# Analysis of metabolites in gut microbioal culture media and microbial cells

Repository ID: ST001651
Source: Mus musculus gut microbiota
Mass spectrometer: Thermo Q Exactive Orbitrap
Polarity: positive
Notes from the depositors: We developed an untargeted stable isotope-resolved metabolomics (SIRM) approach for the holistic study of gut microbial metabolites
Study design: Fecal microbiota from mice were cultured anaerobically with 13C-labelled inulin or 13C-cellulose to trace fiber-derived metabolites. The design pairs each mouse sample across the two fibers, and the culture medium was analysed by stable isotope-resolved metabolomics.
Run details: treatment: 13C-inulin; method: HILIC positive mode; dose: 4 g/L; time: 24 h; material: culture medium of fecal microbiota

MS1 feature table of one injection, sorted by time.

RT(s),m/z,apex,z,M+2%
304,173.0377,8.3e5,-,-
304,555.2432,8.2e5,-,-
304,162.0759,8.2e5,-,-
304,258.1444,8.2e5,-,-
305,178.0530,8.3e6,1,10
305,326.1153,8.0e6,1,-
305,215.1387,7.4e6,1,-
305,205.1180,6.8e6,1,-
305,212.1026,5.9e6,1,-
305,289.1211,5.7e6,1,-
305,221.0915,5.2e6,-,-
305,156.0653,4.2e6,-,-
305,215.1128,4.1e6,-,-
305,146.0269,4.1e6,-,-
305,150.0856,3.8e6,-,-
305,146.0810,3.8e6,-,-
305,146.0599,3.6e6,-,-
305,100.0760,3.4e6,-,-
305,300.1185,3.4e6,1,-
305,197.0918,2.6e6,-,-
305,227.1135,2.5e6,-,-
305,210.0704,2.5e6,-,-
305,185.0918,2.3e6,-,-
305,241.0749,2.3e6,-,-
305,287.1165,2.3e6,-,-
305,158.0811,2.2e6,-,-
305,331.0374,2.2e6,-,-
305,161.0919,2.2e6,-,-
305,352.1608,1.9e6,-,-
305,174.0760,1.9e6,-,-
305,284.1237,1.8e6,-,-
305,204.1228,1.8e6,-,-
305,297.1481,1.8e6,-,-
305,114.0552,1.7e6,-,-
305,203.1024,1.7e6,-,-
305,270.1079,1.7e6,-,-
305,230.0478,1.6e6,-,-
305,244.0746,1.6e6,-,-
305,203.0482,1.6e6,-,-
305,353.1335,1.5e6,-,-
305,328.1386,1.5e6,-,-
305,212.0485,1.5e6,-,-
305,260.0695,1.4e6,-,-
305,251.1150,1.2e6,-,-
305,201.0867,1.2e6,-,-
305,187.1073,1.2e6,-,-
305,281.1239,1.2e6,-,-
305,255.1446,1.2e6,-,-
305,208.0635,1.1e6,-,-
305,345.1235,1.1e6,-,-
305,238.1067,1.1e6,-,-
305,229.1178,1.1e6,-,-
305,415.1913,1.0e6,-,-
305,189.0866,9.8e5,-,-
305,183.0764,9.8e5,-,-
305,240.0719,9.7e5,-,-
305,243.1336,9.3e5,-,-
305,175.1076,9.3e5,-,-
305,293.1127,9.1e5,-,-
305,323.1052,9.0e5,-,-
305,253.1309,8.8e5,-,-
305,254.1249,8.6e5,-,-
305,236.0582,8.3e5,-,-
305,316.1497,8.2e5,-,-
305,174.0218,7.8e5,-,-
305,507.1562,7.7e5,-,-
306,149.0596,7.6e6,-,-
306,322.0882,6.2e6,1,11
306,168.0146,5.8e6,-,-
306,302.1492,5.6e6,1,-
306,150.9881,2.9e6,-,-
306,219.0808,2.3e6,-,-
306,217.1180,1.8e6,-,-
306,201.1230,1.5e6,-,-
306,252.1280,1.2e6,-,-
306,197.1031,1.0e6,-,-
306,407.1705,1.0e6,-,-
306,398.1407,9.6e5,-,-
306,403.1577,9.0e5,-,-
306,78.9677,8.7e5,-,-
308,192.0686,5.0e6,-,-
308,405.1639,4.9e6,-,-
308,103.0545,3.0e6,-,-
308,401.1504,2.0e6,1,-
308,449.2019,1.1e6,-,-
308,400.1472,1.1e6,-,-
308,77.0386,7.8e5,-,-
308,270.0845,7.8e5,-,-
308,278.1158,7.6e5,-,-
309,500.2340,3.7e6,1,-
309,392.1807,3.5e6,1,-
309,166.0279,3.3e6,-,-
309,404.1604,2.6e6,-,-
309,120.0451,2.1e6,-,-
309,313.1610,1.6e6,-,-
309,91.0542,1.6e6,-,-
309,294.1539,1.5e6,-,-
309,275.0903,8.9e5,-,-
309,193.0971,8.3e5,-,-
311,118.0654,6.8e6,1,19
311,123.0553,5.3e6,-,-
311,406.1672,3.2e6,-,-
311,145.0783,2.2e6,-,-
311,259.1469,1.6e6,-,-
311,158.0963,1.5e6,-,-
311,210.1233,1.4e6,-,-
311,111.0813,1.4e6,-,-
311,259.1283,1.3e6,-,-
311,312.1574,1.2e6,-,-
311,268.1035,1.2e6,-,-
311,144.0806,1.1e6,-,-
311,119.0730,1.1e6,-,-
311,119.0354,1.1e6,-,-
311,148.0756,9.9e5,-,-
311,278.1006,9.5e5,-,-
311,171.1024,9.0e5,-,-
312,306.1375,8.3e6,1,-
312,172.1061,3.1e6,-,-
312,118.0820,3.1e6,-,-
312,159.1126,2.7e6,-,-
312,104.0578,1.8e6,-,-
312,276.0938,1.6e6,-,-
312,311.1541,1.6e6,-,-
312,147.0939,1.2e6,-,-
312,413.1759,1.2e6,-,-
312,277.0970,1.2e6,-,-
312,118.1220,1.1e6,-,-
312,122.0453,1.1e6,-,-
312,314.1641,1.1e6,-,-
312,208.1000,1.1e6,-,-
314,167.0834,7.6e6,-,-
314,269.1431,6.2e6,-,-
314,103.0546,6.2e6,-,-
314,213.0866,5.5e6,-,-
314,91.1136,4.7e6,-,-
314,107.0494,4.5e6,-,-
314,151.1253,3.0e6,-,-
314,144.1018,2.8e6,-,-
314,237.0863,2.7e6,-,-
314,126.1009,2.7e6,-,-
314,190.0861,2.2e6,-,-
314,455.2610,2.0e6,-,-
314,207.1125,1.7e6,-,-
314,348.1581,1.3e6,-,-
314,502.2643,1.0e6,-,-
314,137.0511,8.4e5,-,-
315,268.1398,7.7e6,-,-
315,271.1498,5.4e6,-,-
315,121.0781,2.6e6,-,-
315,166.0976,2.6e6,-,-
315,135.1119,2.1e6,-,-
315,120.1153,1.9e6,-,-
315,310.1509,9.2e5,-,-
315,138.0545,9.1e5,-,-
318,270.1466,5.5e6,-,-
318,156.0766,4.2e6,-,-
318,132.0959,3.7e6,-,-
318,272.1532,2.2e6,-,-
319,287.1357,3.4e6,-,-
319,275.1245,2.6e6,-,-
319,169.0605,2.5e6,-,-
319,186.0869,2.0e6,-,-
319,385.1707,1.4e6,-,-
319,184.0826,1.2e6,-,-
319,264.1724,1.2e6,-,-
319,253.1944,1.1e6,-,-
319,231.1167,1.1e6,-,-
319,133.0316,1.0e6,-,-
319,273.1561,8.8e5,-,-
319,160.0426,7.7e5,-,-
321,132.0961,5.8e6,-,-
321,152.0704,2.3e6,-,-
321,288.1392,1.5e6,-,-
321,255.1333,1.5e6,-,-
321,439.2190,1.4e6,-,-
321,134.0599,1.3e6,-,-
324,270.1078,9.5e5,-,-
324,156.0878,8.7e5,-,-
324,381.1758,8.6e5,-,-
324,126.0775,8.0e5,-,-
325,288.1838,4.0e6,-,-
325,471.2187,2.4e6,1,-
325,347.1917,2.3e6,-,-
325,178.0633,1.9e6,-,-
325,132.1130,1.3e6,-,-
325,287.1805,9.0e5,-,-
326,132.0956,8.3e6,-,-
326,199.0711,4.7e6,-,-
326,305.1911,3.9e6,-,-
326,229.9971,2.7e6,-,-
326,132.0870,1.5e6,-,-
326,86.0930,1.5e6,-,-
326,254.1130,1.4e6,-,-
326,355.1966,1.1e6,-,-
326,111.0918,9.6e5,-,-
328,274.1407,7.9e6,-,-
328,256.1302,7.0e6,-,-
328,118.0818,4.9e6,-,-
328,88.0583,2.7e6,-,-
328,132.0598,2.5e6,-,-
328,136.0755,2.3e6,-,-
328,255.1268,1.9e6,-,-
328,132.0914,1.6e6,-,-
328,273.1372,1.6e6,-,-
328,164.0704,1.4e6,-,-
328,214.0474,1.3e6,-,-
328,151.9832,1.2e6,-,-
328,404.2312,1.1e6,-,-
328,114.0915,9.0e5,-,-
328,238.1195,8.5e5,-,-
329,215.0507,6.4e6,-,-
329,320.0727,4.4e6,-,-
331,405.2351,5.2e6,-,-
331,173.1283,3.9e6,-,-
331,120.0389,1.6e6,-,-
331,75.0317,1.1e6,-,-
332,133.0991,8.3e6,1,-
332,240.1814,3.7e6,-,-
332,450.2097,3.4e6,1,-
332,118.0517,2.7e6,-,-
332,87.0940,2.3e6,-,-
332,578.4397,1.5e6,-,-
332,83.0497,1.1e6,-,-
334,330.1553,8.1e6,1,-
334,213.0767,8.0e6,1,-
334,235.1771,3.6e6,-,-
334,235.1751,2.7e6,-,-
334,235.1488,1.4e6,-,-
334,176.0917,1.1e6,-,-
334,235.0682,9.7e5,-,-
335,132.0622,5.7e6,-,-
335,132.1436,5.0e6,-,-
335,319.1154,5.0e6,-,-
335,321.1110,2.1e6,-,-
335,86.0761,2.0e6,-,-
335,86.1188,1.9e6,-,-
335,140.0680,1.2e6,-,-
335,235.2638,9.7e5,-,-
336,111.0443,7.3e6,-,-
336,86.0942,4.2e6,-,-
336,200.1642,1.6e6,-,-
336,452.2050,1.4e6,-,-
338,132.1085,6.6e6,-,-
338,257.1466,5.0e6,-,-
338,430.1708,9.7e5,-,-
339,118.0819,7.0e6,-,-
339,132.1419,5.3e6,-,-
339,236.1622,4.7e6,-,-
339,118.1202,3.2e6,-,-
339,86.1181,1.9e6,-,-
339,209.1282,9.1e5,-,-
341,132.0606,4.9e6,-,-
341,469.3221,3.7e6,1,-
341,344.2175,9.7e5,-,-
341,491.3038,9.6e5,-,-
342,118.0898,5.7e6,-,-
342,118.0520,3.2e6,-,-
342,247.1073,2.5e6,-,-
342,275.1244,2.3e6,1,-
344,123.1031,4.6e6,-,-
344,184.0636,3.0e6,-,-
344,229.1178,1.4e6,-,-
344,453.2459,8.1e5,-,-
345,119.0835,4.8e6,-,-
345,72.0815,2.8e6,-,-
345,143.1177,1.1e6,-,-
345,139.0977,8.4e5,-,-
346,212.0406,3.3e6,-,-
346,215.0928,7.8e5,-,-
348,118.0934,2.0e6,-,-
349,112.0508,1.9e6,-,-
349,118.0782,1.7e6,-,-
349,114.0574,1.3e6,-,-
351,118.0974,9.7e5,-,-
352,294.1804,1.3e6,-,-
352,132.1131,1.2e6,-,-
352,232.1287,8.3e5,-,-
353,358.2326,1.4e6,-,-
353,209.0917,1.3e6,-,-
353,118.1217,1.2e6,-,-
355,132.0975,6.7e6,-,-
355,271.1758,1.1e6,-,-
355,345.2488,1.1e6,-,-
355,226.0951,9.6e5,-,-
355,388.2541,8.9e5,-,-
356,69.0706,6.0e6,-,-
356,193.1697,3.2e6,-,-
356,164.0565,2.2e6,-,-
356,86.0757,1.6e6,-,-
356,137.1128,1.2e6,-,-
356,130.0499,1.2e6,-,-
356,139.0523,1.1e6,-,-
356,134.1029,8.5e5,-,-
358,132.1432,3.8e6,-,-
358,208.0965,1.9e6,-,-
358,329.1810,1.7e6,-,-
358,262.1570,1.7e6,-,-
358,138.0490,1.6e6,-,-
358,383.2027,1.5e6,-,-
358,578.4397,1.2e6,-,-
358,132.1148,1.1e6,-,-
358,115.0755,1.0e6,-,-
359,132.1116,1.5e6,-,-
359,304.1861,1.1e6,-,-
359,140.0556,9.2e5,-,-
359,313.1749,8.1e5,-,-
361,69.0706,7.6e6,1,9
361,325.0879,4.4e6,1,-
361,132.0603,3.5e6,-,-
361,84.0814,2.9e6,-,-
361,364.1605,2.7e6,-,-
361,132.1100,2.1e6,-,-
361,319.1154,1.1e6,-,-
361,330.2016,9.2e5,-,-
361,288.1063,8.1e5,-,-
362,241.1541,6.0e6,1,-
362,201.1229,3.2e6,-,-
362,175.0863,2.8e6,-,-
362,249.0976,1.8e6,-,-
362,289.1388,1.6e6,-,-
362,73.0840,1.5e6,-,-
362,354.1143,1.4e6,-,-
362,212.1027,1.0e6,-,-
362,308.1020,1.0e6,-,-
362,357.2315,9.5e5,-,-
362,277.0582,8.9e5,-,-
362,80.0501,8.6e5,-,-
362,118.0653,8.1e5,-,-
362,248.1136,7.8e5,-,-
363,357.2124,1.1e6,-,-
363,200.1195,9.7e5,-,-
363,229.0965,8.7e5,-,-
363,196.0966,8.2e5,-,-
365,253.1056,1.5e6,-,-
365,197.0684,1.1e6,-,-
365,148.0877,9.6e5,-,-
365,276.0659,8.8e5,-,-
365,146.0809,8.0e5,-,-
366,158.0269,7.7e5,-,-
368,72.0815,7.5e6,-,-
368,228.1703,5.2e6,1,-
368,523.2419,1.6e6,1,-
368,235.0822,1.2e6,-,-
368,195.1125,1.0e6,-,-
368,86.1005,8.7e5,-,-
369,217.0968,8.1e6,1,-
369,104.0531,5.2e6,-,-
369,385.1708,1.6e6,-,-
369,610.2735,1.5e6,-,-
369,128.0706,1.3e6,-,-
369,155.0449,8.7e5,-,-
369,172.0715,8.6e5,-,-
371,100.0760,3.1e6,-,-
371,143.0718,1.3e6,-,-
371,289.0964,1.1e6,-,-
371,229.1370,1.0e6,-,-
372,191.0482,2.0e6,-,-
372,171.0915,1.9e6,-,-
372,169.0759,1.2e6,-,-
372,347.1918,1.2e6,-,-
372,139.0718,1.0e6,-,-
372,228.1337,8.2e5,-,-
372,146.0753,8.0e5,-,-
373,158.0811,2.9e6,-,-
373,164.0374,2.0e6,-,-
373,166.0442,1.7e6,-,-
373,271.1134,1.7e6,-,-
373,148.0337,1.6e6,-,-
373,137.0651,1.1e6,-,-
373,269.1068,8.3e5,-,-
375,272.1169,3.6e6,-,-
375,270.1099,1.2e6,-,-
375,136.0617,1.0e6,-,-
375,190.1072,8.4e5,-,-
376,479.1794,1.3e6,-,-
376,147.0826,7.8e5,-,-
378,425.7416,3.3e6,2,-
378,171.0762,3.1e6,-,-
378,238.0793,2.1e6,-,-
378,176.0478,1.2e6,-,-
379,89.1079,2.2e6,-,-
379,150.0498,2.1e6,-,-
379,121.0964,1.5e6,-,-
379,257.0803,1.1e6,-,-
379,126.0550,1.1e6,-,-
379,150.0384,7.9e5,-,-
381,154.0716,8.0e6,-,-
381,365.1482,3.8e6,1,-
381,106.0489,2.3e6,-,-
381,179.1541,2.2e6,-,-
381,604.2963,8.9e5,-,-
382,120.0479,4.0e6,-,-
382,344.1727,3.0e6,1,-
382,146.1651,1.4e6,-,-
382,288.1911,1.3e6,-,-
382,328.1972,1.0e6,-,-
382,133.0259,9.4e5,-,-
382,343.1702,7.9e5,-,-
383,212.0949,6.3e6,-,-
383,253.1290,3.7e6,-,-
